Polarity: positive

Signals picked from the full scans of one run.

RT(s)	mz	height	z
917	566.562	2.1e1	-
917	567.576	8.1e0	-
917	453.789	2.9e1	-
917	183.958	1.6e1	-
917	185.995	1.4e1	-
917	509.500	1.1e1	-
917	686.681	9.1e0	-
917	450.401	9.1e0	-
918	620.619	3.3e1	-
918	286.910	2.1e1	-
918	650.662	1.7e1	1
918	113.966	1.5e1	-
918	715.199	1.2e1	-
918	511.524	1.1e1	-
918	625.663	1.1e1	-
918	114.017	3.0e1	-
918	593.276	2.7e1	-
918	117.968	2.1e1	-
918	512.512	2.0e1	-
918	102.130	1.5e1	-
918	371.113	1.3e1	-
918	539.541	1.1e1	-
918	684.632	9.1e0	-
918	136.016	5.4e0	-
918	774.636	3.9e0	-
919	494.465	1.7e1	3
919	102.134	1.5e1	-
919	662.653	1.5e1	-
919	572.525	1.4e1	-
919	594.596	3.3e1	-
919	137.970	1.2e1	-
919	589.552	1.2e1	-
920	536.527	2.8e1	-
920	604.577	2.7e1	-
920	634.628	2.5e1	-
920	602.550	2.3e1	-
920	553.555	1.3e1	-
920	578.568	3.6e1	-
920	101.509	3.5e1	-
920	101.013	3.3e1	-
920	313.276	3.1e1	-
920	658.644	1.4e1	-
920	619.591	1.0e1	-
920	699.611	4.1e0	-
921	141.960	3.1e1	-
921	313.910	2.2e1	-
921	628.584	1.6e1	-
921	527.547	1.3e1	-
921	146.986	2.2e1	-
921	644.630	1.9e1	-
921	677.678	1.2e1	-
921	112.085	1.0e1	-
922	539.531	1.9e1	-
922	674.686	1.5e1	-
922	207.018	9.1e0	-
922	716.201	8.1e0	-
922	171.149	7.1e0	-
923	648.639	1.9e1	-
923	678.694	1.4e1	-
923	528.545	1.2e1	-
923	518.484	1.1e1	-
923	145.958	3.3e1	-
923	508.498	2.2e1	-
923	524.528	2.1e1	-
923	650.645	2.0e1	-
923	551.553	1.7e1	-
924	620.628	2.4e1	-
924	215.127	8.1e0	-
924	706.749	8.1e0	1
924	564.558	3.5e1	-
924	582.591	2.6e1	-
924	512.521	2.5e1	-
924	632.615	2.0e1	-
924	103.961	1.8e1	-
924	519.468	8.1e0	-
924	102.506	8.1e0	-
925	522.507	2.5e1	-
925	574.528	2.0e1	-
925	498.516	2.0e1	-
925	480.450	1.2e1	-
925	579.566	2.0e1	-
925	631.603	1.5e1	-
925	586.544	1.2e1	-
925	105.956	1.1e1	-
925	111.784	7.1e0	-
926	538.537	3.4e1	-
926	565.553	2.1e1	-
926	560.530	1.9e1	-
926	124.968	1.1e1	-
926	258.911	9.1e0	-
926	478.446	7.1e0	-
926	552.558	3.6e1	-
926	510.508	2.5e1	-
926	558.512	2.1e1	-
926	413.267	1.2e1	-
927	590.580	3.6e1	-
927	524.515	3.4e1	-
927	138.982	3.2e1	-
927	536.516	2.6e1	-
927	582.599	1.6e1	-
927	603.582	1.4e1	-
927	541.565	1.0e1	-
927	632.626	3.3e1	-
927	622.629	3.0e1	-
927	286.917	2.0e1	-
927	568.594	1.9e1	-
927	625.650	1.5e1	-
928	146.987	2.7e1	-
928	593.574	2.2e1	-
928	646.628	2.1e1	-
928	117.967	1.7e1	-
928	112.113	8.8e0	-
928	170.095	4.1e0	-
929	560.524	2.1e1	-
929	678.684	1.6e1	-
929	137.968	1.5e1	-
929	517.461	7.1e0	-
929	508.282	6.1e0	-
929	550.546	3.4e1	-
929	526.536	2.8e1	-
929	518.474	1.3e1	-
929	521.487	9.2e0	-
930	576.552	2.4e1	-
930	616.584	2.4e1	-
930	642.619	1.2e1	-
930	620.628	3.2e1	-
930	554.569	3.1e1	-
930	117.962	1.7e1	-
930	105.956	8.9e0	-
931	525.520	1.8e1	-
931	633.630	1.7e1	-
931	535.504	1.3e1	-
931	302.905	1.2e1	-
931	509.487	9.1e0	-
931	113.973	8.1e0	-
931	576.562	3.6e1	-
931	608.610	3.0e1	-
931	592.583	3.0e1	-
931	508.493	2.4e1	-
931	286.908	1.9e1	-
931	605.573	1.8e1	-
931	628.595	1.7e1	-
931	182.194	1.4e1	-
931	716.208	1.2e1	-
931	236.177	8.1e0	-
931	111.789	4.1e0	-
932	606.594	3.1e1	-
932	520.487	2.1e1	-
932	548.525	3.4e1	-
932	245.880	3.0e1	-
932	114.015	1.8e1	-
933	524.524	3.6e1	-
933	552.550	3.5e1	-
933	604.576	3.4e1	-
933	660.649	2.6e1	-
933	453.793	2.3e1	-
933	102.131	1.9e1	-
933	100.962	1.7e1	-
933	689.642	8.1e0	-
933	178.996	6.1e0	-
934	562.547	3.5e1	-
934	145.962	3.4e1	-
934	580.587	3.3e1	-
934	496.502	2.3e1	-
934	638.654	2.0e1	-
934	630.609	2.0e1	-
934	575.545	1.8e1	-
934	561.531	1.4e1	-
934	611.650	1.4e1	-
934	102.507	8.1e0	-
934	284.916	3.6e1	-
934	115.971	2.7e1	-
934	607.601	2.5e1	-
934	551.544	2.5e1	-
934	638.671	2.4e1	-
934	567.562	1.8e1	-
934	241.892	1.4e1	-
934	673.661	1.3e1	-
934	246.882	1.1e1	-
934	691.669	1.1e1	-
934	113.969	9.8e0	-
934	575.412	9.1e0	-
935	223.989	3.1e1	-
935	596.620	2.6e1	-
935	623.634	2.1e1	-
935	537.513	1.5e1	-
935	102.093	7.1e0	-
935	314.916	3.2e0	-
935	636.649	3.4e1	-
935	494.463	1.6e1	-
935	642.624	1.3e1	-
935	457.339	1.0e1	-
936	608.620	3.7e1	-
936	588.563	2.3e1	-
936	535.510	2.1e1	-
936	313.916	1.6e1	-
937	592.595	3.5e1	-
937	649.654	1.9e1	-
937	407.337	1.6e1	-
937	456.464	1.1e1	-
